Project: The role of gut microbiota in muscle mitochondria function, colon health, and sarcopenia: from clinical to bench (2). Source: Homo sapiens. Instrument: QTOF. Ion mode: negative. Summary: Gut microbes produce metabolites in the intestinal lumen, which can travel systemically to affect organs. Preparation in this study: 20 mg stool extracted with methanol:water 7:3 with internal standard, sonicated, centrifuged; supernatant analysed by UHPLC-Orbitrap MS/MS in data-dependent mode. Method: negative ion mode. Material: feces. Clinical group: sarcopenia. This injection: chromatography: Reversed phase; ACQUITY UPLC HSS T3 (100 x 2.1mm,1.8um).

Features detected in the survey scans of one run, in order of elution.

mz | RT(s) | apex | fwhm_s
495.277 | 535 | 2.6e2 | 5
195.932 | 535 | 3.1e2 | 7
143.991 | 535 | 2.7e2 | 6
271.227 | 536 | 9.3e2 | 4
226.978 | 536 | 2.7e2 | 7
138.019 | 538 | 2.4e2 | 3
563.269 | 538 | 5.0e2 | 4
578.216 | 539 | 7.4e2 | 5
234.818 | 540 | 3.0e2 | 2
249.963 | 540 | 2.4e2 | 3
536.206 | 541 | 9.0e2 | 4
255.196 | 541 | 5.5e2 | 61
521.260 | 541 | 5.2e2 | 3
199.170 | 542 | 1.6e3 | 39
770.861 | 542 | 3.3e2 | 22
639.276 | 543 | 4.5e2 | 5
466.292 | 544 | 8.6e2 | 6
506.324 | 544 | 7.0e2 | 4
170.887 | 544 | 3.5e2 | 8
556.316 | 544 | 1.3e3 | 4
269.212 | 544 | 8.2e2 | 4
194.989 | 544 | 3.0e2 | 6
638.274 | 545 | 1.2e3 | 5
211.000 | 545 | 3.1e2 | 9
429.295 | 545 | 4.5e2 | 6
376.139 | 546 | 7.3e2 | 3
321.242 | 546 | 4.6e2 | 2
313.144 | 546 | 8.2e2 | 3
201.802 | 546 | 3.3e2 | 10
226.978 | 546 | 2.6e2 | 3
768.861 | 548 | 4.5e2 | 91
293.211 | 548 | 1.0e3 | 5
199.902 | 548 | 4.5e2 | 16
345.264 | 549 | 9.0e2 | 3
160.936 | 549 | 3.7e2 | 12
321.219 | 549 | 3.1e2 | 2
101.002 | 550 | 5.4e2 | 77
59.015 | 550 | 7.3e2 | 50
612.894 | 550 | 2.9e2 | 7
617.474 | 553 | 1.0e3 | 3
357.198 | 553 | 4.4e2 | 3
355.201 | 554 | 1.1e3 | 4
433.217 | 554 | 7.6e2 | 4
533.292 | 554 | 6.9e2 | 6
197.962 | 554 | 5.6e2 | 101
437.160 | 554 | 5.5e2 | 4
397.167 | 554 | 3.8e2 | 3
460.081 | 554 | 3.1e2 | 3
466.292 | 554 | 1.3e3 | 3
500.912 | 555 | 3.3e2 | 22
321.219 | 557 | 1.2e3 | 4
411.266 | 557 | 5.8e2 | 3
460.265 | 557 | 4.3e2 | 3
307.263 | 557 | 4.2e2 | 3
457.292 | 557 | 3.7e2 | 3
462.297 | 558 | 4.7e2 | 4
541.319 | 558 | 2.8e2 | 12
212.911 | 558 | 3.6e2 | 32
201.025 | 559 | 3.5e2 | 19
216.880 | 559 | 3.6e2 | 13
293.211 | 560 | 4.5e2 | 3
247.170 | 560 | 4.2e2 | 3
138.019 | 560 | 2.7e2 | 5
571.334 | 561 | 9.1e2 | 5
568.359 | 561 | 8.5e2 | 5
626.275 | 562 | 5.5e2 | 4
164.837 | 562 | 2.9e2 | 12
544.314 | 562 | 5.0e2 | 4
269.213 | 563 | 2.8e2 | 5
160.936 | 563 | 3.3e2 | 8
373.273 | 565 | 4.8e2 | 4
536.312 | 566 | 2.7e2 | 4
387.229 | 567 | 4.7e2 | 3
257.211 | 568 | 4.3e2 | 5
555.298 | 569 | 3.9e2 | 9
146.966 | 570 | 1.5e3 | 61
82.954 | 570 | 3.3e2 | 11
249.963 | 570 | 2.6e2 | 8
199.851 | 571 | 2.6e2 | 3
201.906 | 571 | 6.4e2 | 36
164.837 | 571 | 2.4e2 | 7
204.970 | 572 | 4.6e2 | 51
211.170 | 572 | 4.3e2 | 6
237.185 | 573 | 6.9e2 | 3
365.268 | 575 | 4.4e2 | 5
213.186 | 575 | 1.3e3 | 26
492.307 | 575 | 5.7e2 | 4
257.212 | 576 | 4.4e2 | 2
283.227 | 576 | 4.3e2 | 2
248.905 | 577 | 3.4e2 | 3
331.189 | 577 | 7.8e2 | 4
227.201 | 577 | 4.9e2 | 15
538.327 | 579 | 3.9e2 | 8
174.967 | 579 | 2.6e2 | 5
253.793 | 579 | 3.7e2 | 17
612.893 | 579 | 3.1e2 | 12
359.279 | 581 | 1.3e3 | 3
537.322 | 581 | 1.2e3 | 9
295.227 | 581 | 1.8e3 | 7
321.242 | 582 | 1.6e3 | 3
